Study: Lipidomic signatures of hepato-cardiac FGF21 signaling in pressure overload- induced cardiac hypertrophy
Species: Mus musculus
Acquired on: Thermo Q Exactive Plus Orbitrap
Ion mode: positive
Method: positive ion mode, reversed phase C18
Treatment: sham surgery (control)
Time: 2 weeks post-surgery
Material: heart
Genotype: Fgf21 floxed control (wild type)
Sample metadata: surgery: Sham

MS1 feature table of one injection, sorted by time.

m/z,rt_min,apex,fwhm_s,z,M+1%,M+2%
685.5606,10.46,1.0e5,13,-,-,-
1174.8425,10.46,9.0e4,11,1,73,-
828.5509,10.48,7.3e5,11,1,50,12
844.6530,10.48,1.5e5,26,-,-,-
892.6529,10.50,1.2e5,59,1,56,-
1145.7905,10.50,8.0e4,7,-,-,-
844.5235,10.51,1.0e5,8,-,-,-
850.5721,10.51,7.3e4,24,-,-,-
882.6689,10.53,3.2e5,15,1,60,19
1237.8144,10.53,1.7e5,11,1,80,33
868.6537,10.53,1.5e5,16,-,-,-
842.6044,10.57,9.0e4,19,1,62,-
420.2586,10.57,8.5e4,55,-,-,-
846.5978,10.59,6.0e5,14,1,54,-
313.2732,10.59,2.9e5,11,1,19,-
742.5739,10.59,2.2e5,34,1,46,-
832.5838,10.59,1.9e5,42,-,-,-
804.6596,10.59,1.8e5,28,1,48,-
862.5740,10.59,7.2e4,12,-,-,-
171.1853,10.61,1.1e6,264,-,-,-
169.1697,10.61,1.1e6,221,-,-,-
768.5887,10.61,5.4e5,18,1,45,-
700.5878,10.61,3.8e5,11,1,48,-
679.4700,10.61,3.3e5,10,-,-,-
749.6159,10.61,2.4e5,28,-,-,-
195.1226,10.61,1.6e5,27,-,-,-
641.5143,10.61,1.4e5,8,1,54,-
742.6352,10.61,1.4e5,10,1,53,-
836.5440,10.61,9.0e4,89,-,-,-
685.5514,10.61,8.9e4,7,-,-,-
663.4962,10.62,1.1e6,8,1,41,9
686.5723,10.62,1.0e6,11,1,52,10
390.2844,10.62,8.4e4,61,-,-,-
856.5820,10.64,1.9e5,28,1,62,-
820.5237,10.64,1.6e5,22,1,47,-
793.6190,10.65,1.2e5,16,-,-,-
706.5385,10.65,1.1e5,12,1,45,-
741.5555,10.68,3.1e5,9,1,38,25
698.5097,10.68,7.2e4,10,-,-,-
676.5281,10.70,6.4e5,12,1,38,8
660.5573,10.70,3.8e5,8,1,47,-
872.6137,10.70,2.4e5,15,1,53,-
768.6353,10.70,1.9e5,13,1,46,-
908.6852,10.70,9.3e4,21,-,-,-
211.1933,10.70,8.6e4,29,-,-,-
371.2802,10.71,1.3e5,10,2,49,-
225.2089,10.71,1.1e5,26,-,-,-
406.2794,10.71,1.0e5,51,-,-,-
446.3107,10.71,1.0e5,108,-,-,-
473.2643,10.71,1.0e5,38,-,-,-
665.5129,10.71,9.7e4,8,-,-,-
764.5597,10.73,8.6e4,15,-,-,-
688.5895,10.73,8.5e4,8,1,53,-
376.2687,10.73,7.4e4,75,-,-,-
754.5754,10.77,6.6e5,12,1,50,12
800.5572,10.79,9.0e5,11,1,46,-
885.6172,10.79,1.1e5,21,-,-,-
804.5522,10.79,1.0e5,17,1,48,-
186.0579,10.82,6.8e5,86,-,-,-
578.5506,10.82,3.1e5,10,1,39,-
560.5399,10.82,1.5e5,10,1,45,-
822.5388,10.82,1.4e5,10,1,50,-
430.3886,10.82,8.5e4,81,-,-,-
330.2633,10.82,7.4e4,112,-,-,-
195.1378,10.82,7.3e4,56,-,-,-
865.6784,10.84,1.3e5,10,1,52,-
689.5116,10.86,3.2e5,12,1,46,-
804.5909,10.86,1.9e5,15,1,49,-
705.4855,10.86,1.3e5,12,1,47,41
711.5672,10.86,1.1e5,12,1,48,-
684.5567,10.87,1.7e6,11,1,48,6
712.5874,10.87,4.7e5,11,1,47,12
726.6032,10.87,2.3e5,10,1,50,-
768.6510,10.87,7.3e4,8,-,-,-
838.5330,10.89,1.8e5,14,1,59,-
796.6217,10.91,2.1e6,19,1,52,14
339.2888,10.91,1.1e5,14,-,-,-
306.1905,10.91,7.4e4,54,-,-,-
828.6582,10.91,7.3e4,10,-,-,-
434.3107,10.91,7.2e4,54,-,-,-
194.1174,10.92,4.9e5,237,-,-,-
881.6737,10.92,2.9e5,13,-,-,-
747.6379,10.92,1.9e5,12,1,49,-
462.3057,10.92,1.0e5,57,-,-,-
816.5505,10.95,1.7e6,13,1,44,11
1496.1033,10.95,1.9e5,10,1,66,-
895.6897,10.95,1.8e5,13,-,-,-
832.5261,10.95,1.6e5,11,1,55,-
352.2324,10.95,1.1e5,51,-,-,-
654.5546,10.96,1.2e5,17,-,-,-
852.6197,10.96,8.4e4,17,-,-,-
789.6488,10.96,8.3e4,13,-,-,-
724.5250,10.97,3.8e5,14,-,-,-
358.2582,10.97,8.3e4,85,-,-,-
732.5543,10.99,3.5e5,18,1,45,-
738.5861,10.99,1.9e5,10,1,44,-
195.1225,10.99,1.6e5,27,-,-,-
1472.1028,10.99,8.2e4,8,1,88,-
420.2950,10.99,7.5e4,67,-,-,-
561.5240,10.99,7.2e4,7,-,-,-
857.6745,11.00,1.3e5,11,-,-,-
830.6648,11.00,1.2e5,10,1,62,-
366.2480,11.00,9.2e4,55,-,-,-
402.2481,11.00,8.6e4,52,-,-,-
372.2222,11.00,8.3e4,173,-,-,-
774.6449,11.00,7.8e4,8,-,-,-
781.5947,11.00,7.8e4,7,-,-,-
416.2636,11.00,7.2e4,61,-,-,-
858.6689,11.02,3.6e5,16,-,-,-
748.5650,11.02,2.6e5,13,1,48,-
178.1224,11.02,2.3e5,110,-,-,-
725.5287,11.02,1.7e5,16,-,-,-
629.5504,11.02,8.9e4,11,-,-,-
814.5347,11.02,8.7e4,32,-,-,-
822.6366,11.03,2.0e6,18,1,54,-
820.5852,11.03,5.6e5,25,1,57,-
822.5994,11.03,4.4e5,15,1,57,-
364.2322,11.05,1.3e5,54,-,-,-
434.2744,11.05,8.5e4,57,-,-,-
832.6205,11.05,7.8e4,17,1,60,-
422.2743,11.05,7.3e4,82,-,-,-
474.3058,11.05,7.2e4,40,-,-,-
859.6721,11.07,1.8e5,17,-,-,-
1454.0927,11.07,9.6e4,11,1,110,-
652.5511,11.08,6.9e5,10,1,42,-
839.6634,11.08,1.8e5,5,-,-,-
848.6500,11.08,8.7e4,19,1,55,-
774.5405,11.10,1.6e6,9,1,45,-
824.6426,11.10,2.4e5,19,1,24,-
502.2924,11.10,1.1e5,12,-,-,-
767.6138,11.10,8.6e4,25,-,-,-
860.6137,11.11,4.0e5,11,1,53,-
796.5238,11.11,1.7e5,9,1,44,-
840.6664,11.11,1.5e5,8,-,-,-
790.5146,11.11,8.4e4,7,-,-,-
835.5873,11.14,1.5e5,24,-,-,-
611.5394,11.14,1.4e5,13,1,42,-
484.2818,11.14,1.0e5,12,-,-,-
896.6845,11.17,4.8e5,14,1,53,-
853.6785,11.17,1.9e5,11,1,59,-
766.6110,11.19,2.2e5,35,-,-,-
885.6163,11.20,2.1e5,25,-,-,-
888.6464,11.21,1.3e6,14,1,58,17
865.6206,11.21,1.2e5,10,-,-,-
906.6673,11.21,1.0e5,16,1,62,-
898.6907,11.21,9.1e4,15,-,-,-
863.6166,11.23,1.5e6,13,-,-,-
920.6840,11.25,6.0e5,16,1,63,20
741.6283,11.25,1.5e5,11,1,44,-
879.6930,11.25,1.1e5,13,-,-,-
788.0960,11.25,9.8e4,13,-,-,-
684.2029,11.26,6.2e5,11,1,59,37
804.6260,11.26,3.7e5,22,1,63,-
637.5561,11.26,1.0e5,16,1,59,-
184.0731,11.27,2.0e6,14,-,-,-
864.6185,11.27,5.0e5,13,-,-,-
817.6906,11.27,3.0e5,12,1,53,-
793.6286,11.27,2.0e5,18,-,-,-
766.5791,11.27,9.9e4,12,-,-,-
805.5534,11.27,8.2e4,15,-,-,-
576.5711,11.29,3.5e5,14,1,45,-
486.4066,11.29,1.0e5,10,-,-,-
723.1760,11.29,9.0e4,14,3,159,-
900.5864,11.29,7.4e4,14,-,-,-
884.6128,11.30,3.8e5,25,-,-,-
804.5897,11.30,2.4e5,14,1,53,-
865.6781,11.30,2.1e5,13,1,47,-
788.6588,11.30,1.5e5,12,-,-,-
880.6938,11.30,9.0e4,27,-,-,-
782.1202,11.30,8.5e4,14,-,-,-
528.3081,11.30,7.4e4,9,-,-,-
800.5556,11.32,7.4e5,25,-,-,-
790.5734,11.32,6.9e5,19,1,52,-
797.5918,11.32,4.2e5,25,1,56,14
804.5513,11.32,1.5e5,19,-,-,-
802.5606,11.32,9.5e4,21,-,-,-
716.5956,11.32,7.7e4,41,-,-,-
918.6857,11.34,1.0e5,10,-,-,-
195.1225,11.36,1.5e5,15,-,-,-
732.5915,11.36,1.2e5,23,1,56,-
791.6622,11.36,8.0e4,11,-,-,-
801.5591,11.37,3.7e5,25,-,-,-
798.6354,11.37,1.5e5,35,-,-,-
822.5386,11.37,7.6e4,12,-,-,-
542.8837,11.37,7.3e4,10,-,-,-
808.5852,11.42,5.7e5,14,1,48,-
820.6532,11.45,1.2e6,15,1,46,11
794.6034,11.45,2.0e5,32,-,-,-
704.5598,11.46,3.5e5,22,1,47,-
724.6090,11.46,1.2e5,17,1,56,-
852.5691,11.46,1.0e5,11,-,-,-
783.1009,11.46,9.8e4,9,2,65,-
895.7101,11.46,8.6e4,12,-,-,-
806.6367,11.48,1.8e5,19,-,-,-
225.2088,11.48,7.2e4,17,-,-,-
634.5406,11.50,3.7e5,12,1,43,-
869.5594,11.50,1.2e5,10,1,45,-
721.5070,11.51,8.1e4,17,-,-,-
886.6278,11.51,7.8e4,13,1,61,-
195.1224,11.53,1.4e5,7,-,-,-
